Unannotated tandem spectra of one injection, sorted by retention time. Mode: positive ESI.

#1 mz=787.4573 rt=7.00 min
# W, below 5%
86.0983, 184.8569, 524.3718, 604.5383
# M, 5-25%
125.0001, 184.9617, 525.3735, 785.0920
# S, 25-60%
185.0752
# VS, above 60% of base peak
184.0730

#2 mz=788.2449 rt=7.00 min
# M, 5-25%
125.0002, 186.0779, 786.0912
# S, 25-60%
185.0761
# VS, above 60% of base peak
184.0732

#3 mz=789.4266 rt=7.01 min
# W, below 5%
125.0002, 187.0803
# M, 5-25%
787.0832
# S, 25-60%
185.0768, 186.0780
# VS, above 60% of base peak
184.0736

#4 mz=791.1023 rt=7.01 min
# W, below 5%
271.9770, 297.0426, 328.9827, 373.9829, 386.9688, 447.9304, 566.9593, 582.9529, 672.1182
# M, 5-25%
187.0801, 313.9862, 314.9926, 326.9646, 327.9612, 328.9719, 387.9787, 460.9555, 461.9486, 507.9230, 507.9587, 520.9506, 521.9333, 521.9579, 523.9620, 566.9832, 569.9859, 580.9573, 581.9803, 583.9542, 787.5813, 791.0979
# S, 25-60%
185.0767, 186.0774, 567.9769, 581.9467
# VS, above 60% of base peak
184.0738

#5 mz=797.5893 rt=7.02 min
# W, below 5%
502.3260
# M, 5-25%
625.5185, 749.5060, 787.6038
# S, 25-60%
184.0730
# VS, above 60% of base peak
786.5980

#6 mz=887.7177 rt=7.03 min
# W, below 5%
788.6057
# M, 5-25%
184.0728, 787.6033, 887.7079
# VS, above 60% of base peak
786.5995

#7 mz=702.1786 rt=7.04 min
# W, below 5%
184.0738, 193.0484, 252.9839, 253.0217, 269.0547, 312.9496, 327.0353, 328.9722, 339.2910, 364.2653, 388.9830, 401.0223, 448.9236, 448.9403, 461.9493, 494.9957, 508.9597, 522.9523, 561.5309, 583.0341
# M, 5-25%
267.0374, 312.9874, 326.9680, 372.9854, 386.9701, 432.9282, 432.9925, 462.9495, 492.9966, 534.9764
# S, 25-60%
446.9578, 460.9506, 506.9733, 520.9514, 581.0287
# VS, above 60% of base peak
702.1835

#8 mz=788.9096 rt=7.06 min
# M, 5-25%
125.0001, 186.0777, 786.0880
# S, 25-60%
185.0762
# VS, above 60% of base peak
184.0731

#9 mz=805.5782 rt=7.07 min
# W, below 5%
184.0741, 385.2748, 386.2781, 443.2594, 447.2852, 460.9520, 503.3330, 504.3246, 506.3000, 507.3582, 521.3046, 526.3074, 527.3071, 580.9211, 580.9509, 594.9399, 604.5391, 626.9752, 640.9536, 654.9395, 663.4365, 663.9394, 664.5620, 665.4562, 761.4430, 765.4703, 765.5004, 784.5772, 786.6008, 787.5989, 803.0053, 803.5215
# M, 5-25%
502.3276, 506.3576, 603.5346
# VS, above 60% of base peak
805.5750

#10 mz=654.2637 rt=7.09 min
# W, below 5%
285.0441, 445.0809, 451.0001, 533.1094
# M, 5-25%
266.9975, 326.9650, 326.9990, 341.0172, 386.9710, 403.0355, 432.9944, 475.0737, 535.1323
# S, 25-60%
446.9708, 489.0547
# VS, above 60% of base peak
400.9841, 654.2583

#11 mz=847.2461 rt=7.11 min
# M, 5-25%
252.9799, 268.9776, 269.9782, 270.9915, 271.9955, 312.9856, 313.0419, 313.9863, 314.0400, 328.9801, 329.9838, 373.0430, 416.0867, 520.9573, 521.9543, 523.9633, 537.9451, 580.9529, 583.9750, 595.9378, 626.0337, 749.5176, 786.6094, 787.6252, 809.5762, 809.6042, 813.6157, 824.5319
# S, 25-60%
184.0728, 326.9644, 327.9665, 581.9579, 808.5796
# VS, above 60% of base peak
760.5818, 788.6066, 789.6040

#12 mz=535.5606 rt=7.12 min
# M, 5-25%
252.2683, 253.2725, 282.2790, 283.2817, 505.5162, 517.5172
# VS, above 60% of base peak
264.2690, 265.2720

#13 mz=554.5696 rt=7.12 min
# W, below 5%
253.2712, 282.2791, 284.2852, 506.5213, 534.5244
# M, 5-25%
283.2820, 518.5198
# S, 25-60%
264.2686, 265.2719, 266.2751
# VS, above 60% of base peak
536.5302

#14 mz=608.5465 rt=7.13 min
# W, below 5%
263.2367, 339.2886, 415.0349
# M, 5-25%
591.4963
# S, 25-60%
311.2577
# VS, above 60% of base peak
337.2733, 573.4872

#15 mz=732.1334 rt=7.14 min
# W, below 5%
238.9669, 268.9772, 314.0505, 328.9822, 416.1214, 417.0526, 418.0918, 522.9578, 536.9714, 564.9641, 565.0106, 580.9368, 655.0671
# M, 5-25%
184.0708, 239.0058, 252.9818, 254.9977, 297.0461, 298.9285, 298.9714, 312.9507, 326.9658, 357.0470, 386.9622, 432.9922, 446.9692, 580.9579, 591.5327, 613.0035
# S, 25-60%
299.0065, 359.0095, 372.9911, 520.9523
# VS, above 60% of base peak
312.9851, 732.1341

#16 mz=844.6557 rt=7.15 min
# M, 5-25%
184.0730, 844.6495
# VS, above 60% of base peak
786.6000

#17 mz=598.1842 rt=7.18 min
# M, 5-25%
252.9855, 253.0177, 253.0498, 266.9921, 267.0151, 267.0349, 269.0040, 281.0488, 283.0465, 298.9601, 299.0125, 311.1035, 327.0019, 341.0143, 355.0759, 356.0666, 370.9435, 387.0241, 401.0191, 447.0405, 447.0546, 449.0578, 461.0196, 521.0919, 535.0803, 581.1493
# S, 25-60%
312.9506, 326.9628, 327.0373, 357.0680, 359.0033, 387.0413, 400.9866
# VS, above 60% of base peak
312.9861, 372.9872, 386.9669

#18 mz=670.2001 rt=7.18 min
# W, below 5%
147.0662, 268.9777, 327.0043, 425.3195, 495.4461, 535.0046, 548.9996, 653.1898
# M, 5-25%
221.0840, 252.9808, 281.0534, 312.9883, 326.9633, 388.9803, 400.9860, 415.0373, 432.9876, 448.9656, 460.9921, 461.0195, 476.9992, 489.0149, 502.9996, 503.0466, 521.0262, 549.0277, 549.0624, 563.0319, 593.1497, 637.0883, 653.1248
# S, 25-60%
386.9727, 460.9500, 475.0035
# VS, above 60% of base peak
446.9743, 670.1992

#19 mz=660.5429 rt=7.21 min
# W, below 5%
79.0545, 121.0983, 131.0851, 163.1530, 185.1380, 187.1443, 202.1642, 204.1819, 267.2131, 268.2154, 269.2251, 270.2320, 285.2284, 286.2290, 287.2243, 287.2370, 288.2312, 289.2271, 313.2766, 359.2582, 360.2660, 361.2715, 362.2834, 363.2771, 388.9656, 453.3730
# M, 5-25%
337.2759, 341.2968, 607.5535, 625.5023, 625.5332
# S, 25-60%
338.2793, 339.2837, 340.2906, 643.5172
# VS, above 60% of base peak
660.5478

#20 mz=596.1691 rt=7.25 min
# W, below 5%
147.0651, 326.9636, 415.0347, 535.9738, 561.4816, 577.1184
# M, 5-25%
221.0832, 266.9984, 281.0501, 400.9890
# VS, above 60% of base peak
355.0699, 596.1649

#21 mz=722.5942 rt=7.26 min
# M, 5-25%
579.5359, 580.5386
# VS, above 60% of base peak
581.5413

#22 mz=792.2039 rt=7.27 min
# M, 5-25%
238.9607, 252.9827, 254.9816, 254.9969, 299.0114, 312.9553, 313.9857, 327.9704, 373.9825, 373.9979, 432.9939, 506.9115, 521.9672, 522.9583, 566.9082, 582.9515, 594.9427, 613.0016, 628.9719, 628.9936, 734.5901
# S, 25-60%
184.0722, 312.9857, 314.9888, 326.9714, 328.9628, 372.9937, 374.9903, 386.9702, 388.9614, 596.9407, 626.9834, 651.5524
# VS, above 60% of base peak
446.9719, 520.9585, 580.9523

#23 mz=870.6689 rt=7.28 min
# M, 5-25%
184.0740, 870.6684
# VS, above 60% of base peak
812.6146

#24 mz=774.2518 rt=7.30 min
# W, below 5%
207.0314, 223.0636, 503.1066, 519.1380, 566.9784, 731.4933, 772.1331
# M, 5-25%
266.9986, 281.0512, 297.0846, 341.0178, 429.0894, 580.9570
# S, 25-60%
184.0734, 355.0696, 371.1010, 445.1197
# VS, above 60% of base peak
774.2514

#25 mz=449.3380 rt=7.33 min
# W, below 5%
326.9721, 327.9682
# M, 5-25%
402.9547
# S, 25-60%
59.0628
# VS, above 60% of base peak
449.3427

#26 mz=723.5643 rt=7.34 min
# W, below 5%
579.5347
# M, 5-25%
581.5417
# S, 25-60%
580.5365
# VS, above 60% of base peak
582.5435, 723.5608

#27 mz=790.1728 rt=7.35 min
# W, below 5%
186.0780, 239.0070, 520.9511, 580.9632, 788.0916
# M, 5-25%
185.0768, 252.9838, 299.0106, 312.9875, 326.9663, 372.9920, 386.9673, 626.9835, 762.5997, 790.1768
# VS, above 60% of base peak
184.0736

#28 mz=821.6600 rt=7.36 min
# W, below 5%
185.0755
# M, 5-25%
762.6016
# S, 25-60%
184.0730
# VS, above 60% of base peak
763.6041

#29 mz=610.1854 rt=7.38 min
# W, below 5%
147.0648, 326.9653, 371.1023, 489.0535, 577.1260
# M, 5-25%
221.0841, 266.9990, 281.0512, 400.9844, 415.0354
# VS, above 60% of base peak
355.0700, 610.1832

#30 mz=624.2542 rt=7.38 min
# M, 5-25%
147.0648, 207.0772, 253.0198, 267.0315, 281.0527, 285.0518, 312.9614, 312.9897, 313.0018, 327.0356, 328.9631, 340.9820, 355.0270, 386.9659, 387.0348, 387.0543, 400.9818, 415.0452, 415.0763, 417.0234, 417.0419, 429.0384, 433.0811, 457.1910, 477.1240, 547.1709, 547.1877
# S, 25-60%
327.0048, 341.0190, 429.0579, 475.0739, 503.0999, 607.2341
# VS, above 60% of base peak
326.9674, 401.0186, 624.2499

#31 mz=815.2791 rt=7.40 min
# W, below 5%
268.9814, 811.6002, 812.6281
# M, 5-25%
186.0774, 521.9557, 674.5702, 788.6143
# S, 25-60%
185.0754, 815.2763
# VS, above 60% of base peak
184.0719

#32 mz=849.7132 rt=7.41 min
# M, 5-25%
184.0727, 791.6183
# VS, above 60% of base peak
762.5970

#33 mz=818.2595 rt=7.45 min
# W, below 5%
254.9783, 314.9879, 328.9598, 386.9658, 401.0167, 429.0926, 446.9796, 521.9574, 568.9753, 580.9609, 582.9669, 594.9795, 597.0063, 610.9952, 620.6058, 635.5302, 699.1237, 758.5155, 810.5944, 811.6242, 812.6103
# M, 5-25%
184.0736, 326.9658, 460.9557, 506.9679, 522.9539, 534.9687, 595.0099, 608.9870, 638.6106, 639.0652, 759.5270
# S, 25-60%
520.9553, 656.6172, 760.5859
# VS, above 60% of base peak
818.2595

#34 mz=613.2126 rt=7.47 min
# W, below 5%
148.0662, 328.9646, 329.9637, 373.0989, 374.1002, 416.0367, 596.1573, 611.2321
# M, 5-25%
73.0485, 147.0652, 221.0838, 222.0848, 223.0816, 224.0826, 266.9985, 267.9991, 268.9961, 269.9965, 281.0512, 282.0511, 283.0492, 284.0479, 401.9854, 402.9826, 403.9825, 417.0343, 418.0349, 492.0534, 580.1238
# S, 25-60%
355.0696
# VS, above 60% of base peak
356.0709, 357.0681, 358.0686

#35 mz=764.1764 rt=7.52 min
# W, below 5%
125.0007, 388.9676, 462.9473, 508.9731, 555.0009, 762.1696
# M, 5-25%
185.0760, 186.0780, 522.9528, 579.5339
# S, 25-60%
764.1766
# VS, above 60% of base peak
184.0732

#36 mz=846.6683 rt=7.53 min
# M, 5-25%
184.0731, 846.6635
# VS, above 60% of base peak
788.6153

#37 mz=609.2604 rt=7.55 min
# W, below 5%
371.0961
# M, 5-25%
266.9953, 281.0462, 372.9604, 460.9512
# S, 25-60%
221.0842, 400.9890, 415.0418, 489.0499
# VS, above 60% of base peak
355.0692

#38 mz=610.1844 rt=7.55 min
# W, below 5%
73.0486, 207.0321, 265.0196, 313.2738, 337.2734, 341.0176, 575.5026, 593.1570, 608.2424
# M, 5-25%
147.0653, 326.9655, 371.1010, 400.9833, 415.0355, 489.0541, 577.1252
# S, 25-60%
221.0834, 266.9978, 281.0500, 610.1812
# VS, above 60% of base peak
355.0687

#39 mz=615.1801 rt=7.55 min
# W, below 5%
73.0487, 147.0655, 149.0626, 221.0837, 222.0864, 223.0822, 224.0832, 225.0813, 266.9998, 268.0002, 268.9960, 269.9974, 270.9943, 281.0507, 282.0519, 283.0488, 284.0501, 285.0477, 286.0465, 355.0699, 402.9839, 403.9844, 404.9808, 405.9806, 418.0366, 419.0313, 420.0341, 494.0510, 582.1227, 613.2154
# M, 5-25%
356.0705, 357.0682, 358.0684, 359.0661, 360.0663
# VS, above 60% of base peak
615.1765

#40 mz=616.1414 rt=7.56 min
# W, below 5%
73.0487, 147.0657, 149.0617, 266.9985, 282.0503, 286.0475, 330.9666, 355.0689, 495.0448
# M, 5-25%
221.0834, 222.0829, 223.0790, 224.0840, 225.0826, 268.0002, 268.9950, 269.9974, 270.9937, 283.0481, 284.0475, 285.0463, 356.0703, 404.9811, 405.9804, 406.9794, 419.0351, 421.0313, 583.1212
# S, 25-60%
357.0674, 358.0680, 360.0671, 361.0637
# VS, above 60% of base peak
359.0640

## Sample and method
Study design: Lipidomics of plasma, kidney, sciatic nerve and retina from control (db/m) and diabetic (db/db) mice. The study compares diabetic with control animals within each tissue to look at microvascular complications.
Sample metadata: run type: pooled QC
Data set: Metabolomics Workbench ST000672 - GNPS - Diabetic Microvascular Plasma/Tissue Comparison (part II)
